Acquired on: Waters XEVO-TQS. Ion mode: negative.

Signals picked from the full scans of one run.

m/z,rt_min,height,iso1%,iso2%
310.736,8.94,1.0e8,-,-
311.504,8.94,1.0e8,-,-
339.357,8.94,9.4e7,-,-
310.672,8.94,8.3e7,-,-
324.630,8.94,6.8e7,-,-
61.955,8.94,5.7e7,-,-
325.655,8.94,5.3e7,-,-
326.231,8.94,4.6e7,-,-
168.902,8.94,4.6e7,-,-
326.039,8.94,4.5e7,-,-
325.975,8.94,4.2e7,-,-
168.838,8.94,4.2e7,-,-
61.571,8.94,4.1e7,-,-
168.646,8.94,3.9e7,-,-
312.081,8.94,3.6e7,-,-
311.697,8.94,3.5e7,-,-
311.889,8.94,3.3e7,-,-
311.953,8.94,3.2e7,-,-
312.401,8.94,3.2e7,-,-
326.487,8.94,3.1e7,-,-
311.825,8.94,3.0e7,-,-
339.677,8.94,2.8e7,-,-
340.189,8.94,2.5e7,-,-
339.805,8.94,2.3e7,-,-
326.551,8.94,2.3e7,-,-
339.933,8.94,2.2e7,-,-
312.529,8.94,2.2e7,-,-
340.446,8.94,2.2e7,-,-
340.061,8.94,2.1e7,-,-
327.384,8.94,1.5e7,-,-
340.574,8.94,1.5e7,-,-
313.361,8.94,1.4e7,-,-
409.723,8.94,1.3e7,-,-
126.765,8.94,1.1e7,-,-
341.278,8.94,1.1e7,-,-
126.957,8.94,1.1e7,-,-
341.214,8.94,1.0e7,-,-
340.958,8.94,1.0e7,-,-
341.150,8.94,1.0e7,-,-
340.638,8.94,1.0e7,-,-
312.721,8.94,9.7e6,-,-
297.802,8.94,9.7e6,-,-
135.539,8.94,9.7e6,-,-
135.987,8.94,9.6e6,-,-
325.399,8.97,1.3e8,-,-
324.887,8.97,1.3e8,-,-
311.184,8.97,1.3e8,-,-
310.928,8.97,1.3e8,-,-
325.463,8.97,1.3e8,-,-
325.527,8.97,1.2e8,-,-
297.098,8.97,6.0e7,-,-
61.891,8.97,5.8e7,-,-
61.763,8.97,5.7e7,-,-
297.226,8.97,5.3e7,-,-
296.841,8.97,4.9e7,-,-
326.167,8.97,4.6e7,-,-
168.966,8.97,4.2e7,-,-
168.774,8.97,4.1e7,-,-
169.094,8.97,4.1e7,-,-
168.710,8.97,4.0e7,-,-
169.030,8.97,3.9e7,-,-
312.337,8.97,3.6e7,-,-
325.847,8.97,3.5e7,-,-
312.273,8.97,3.5e7,-,-
312.017,8.97,3.2e7,-,-
326.679,8.97,1.4e7,-,-
409.787,8.97,1.3e7,-,-
298.122,8.97,1.2e7,-,-
312.849,8.97,1.2e7,-,-
297.738,8.97,1.2e7,-,-
126.893,8.97,1.1e7,-,-
340.702,8.97,9.9e6,-,-
325.015,9.01,1.3e8,-,-
324.823,9.01,1.3e8,-,-
339.293,9.01,1.1e8,-,-
324.695,9.01,1.1e8,-,-
339.101,9.01,1.0e8,-,-
339.421,9.01,9.7e7,-,-
339.485,9.01,8.2e7,-,-
325.591,9.01,8.1e7,-,-
339.549,9.01,6.1e7,-,-
296.970,9.01,5.6e7,-,-
62.083,9.01,5.6e7,-,-
61.635,9.01,5.0e7,-,-
326.295,9.01,4.6e7,-,-
62.211,9.01,4.4e7,-,-
326.103,9.01,4.3e7,-,-
168.582,9.01,3.9e7,-,-
311.761,9.01,3.6e7,-,-
168.518,9.01,3.0e7,-,-
169.287,9.01,2.7e7,-,-
168.454,9.01,2.6e7,-,-
339.741,9.01,2.1e7,-,-
297.610,9.01,1.7e7,-,-
326.936,9.01,1.6e7,-,-
313.169,9.01,1.4e7,-,-
326.743,9.01,1.3e7,-,-
298.058,9.01,1.3e7,-,-
297.930,9.01,1.1e7,-,-
168.390,9.01,1.1e7,-,-
691.037,9.01,1.1e7,-,-
645.519,9.01,1.0e7,-,-
297.866,9.01,1.0e7,-,-
126.829,9.01,1.0e7,-,-
298.378,9.01,9.8e6,-,-
61.827,9.04,5.4e7,-,-
297.290,9.04,5.4e7,-,-
61.699,9.04,4.7e7,-,-
296.777,9.04,4.3e7,-,-
297.482,9.04,3.4e7,-,-
169.222,9.04,3.3e7,-,-
327.256,9.04,1.6e7,-,-
313.041,9.04,1.4e7,-,-
645.391,9.04,1.3e7,-,-
312.977,9.04,1.2e7,-,-
691.677,9.04,1.2e7,-,-
645.327,9.04,1.1e7,-,-
327.512,9.04,1.1e7,-,-
135.923,9.04,1.0e7,-,-
127.085,9.04,9.8e6,-,-
326.359,9.07,4.2e7,-,-
325.911,9.07,3.5e7,-,-
297.546,9.07,2.4e7,-,-
339.869,9.07,2.2e7,-,-
326.615,9.07,1.9e7,-,-
313.233,9.07,1.4e7,-,-
313.297,9.07,1.3e7,-,-
645.135,9.07,1.1e7,-,-
645.199,9.07,1.0e7,-,-
699.487,9.11,1.7e7,-,-
310.544,9.11,1.7e7,-,-
699.167,9.11,1.7e7,-,-
699.423,9.11,1.6e7,-,-
699.231,9.11,1.6e7,-,-
699.551,9.11,1.6e7,-,-
699.359,9.11,1.6e7,-,-
699.295,9.11,1.5e7,-,-
699.615,9.11,1.4e7,-,-
699.103,9.11,1.4e7,-,-
699.039,9.11,1.3e7,-,-
699.679,9.11,1.2e7,-,-
698.975,9.11,1.0e7,-,-
700.255,9.11,1.0e7,-,-
699.743,9.11,9.7e6,-,-
700.063,9.11,9.6e6,-,-
645.455,9.14,1.2e7,-,-
699.935,9.14,9.7e6,-,-
700.384,9.14,9.7e6,-,-
691.485,9.18,1.7e7,-,-
691.293,9.18,1.6e7,-,-
691.421,9.18,1.6e7,-,-
691.357,9.18,1.5e7,-,-
691.549,9.18,1.5e7,-,-
691.229,9.18,1.5e7,-,-
691.613,9.18,1.4e7,-,-
691.101,9.18,1.3e7,-,-
645.583,9.18,1.1e7,-,-
645.263,9.18,1.0e7,-,-
164.932,9.21,2.2e7,-,-
164.868,9.21,2.1e7,-,-
164.740,9.21,2.1e7,-,-
164.804,9.21,1.9e7,-,-
166.789,9.21,1.9e7,-,-
165.124,9.21,1.9e7,-,-
164.612,9.21,1.9e7,-,-
164.676,9.21,1.8e7,-,-
164.996,9.21,1.7e7,-,-
166.981,9.21,1.6e7,-,-
165.060,9.21,1.6e7,-,-
165.188,9.21,1.5e7,-,-
166.725,9.21,1.5e7,-,-
164.548,9.21,1.5e7,-,-
167.045,9.21,1.5e7,-,-
166.917,9.21,1.4e7,-,-
164.484,9.21,1.3e7,-,-
167.173,9.21,1.2e7,-,-
255.605,9.21,1.1e7,-,-
155.903,9.24,2.9e7,-,-
155.967,9.24,2.8e7,-,-
155.839,9.24,2.7e7,-,-
155.647,9.24,2.7e7,-,-
157.824,9.24,2.5e7,-,-
316.819,9.24,2.5e7,-,-
157.760,9.24,2.5e7,-,-
155.583,9.24,2.4e7,-,-
158.016,9.24,2.4e7,-,-
155.454,9.24,2.3e7,-,-
157.696,9.24,2.3e7,-,-
316.755,9.24,2.1e7,-,-
316.883,9.24,2.1e7,-,-
157.504,9.24,2.1e7,-,-
155.390,9.24,2.0e7,-,-
158.080,9.24,1.9e7,-,-
156.159,9.24,1.8e7,-,-
316.691,9.24,1.8e7,-,-
157.376,9.24,1.6e7,-,-
158.208,9.24,1.1e7,-,-
134.834,9.31,3.0e7,-,-
134.642,9.31,2.8e7,-,-
132.849,9.31,2.7e7,-,-
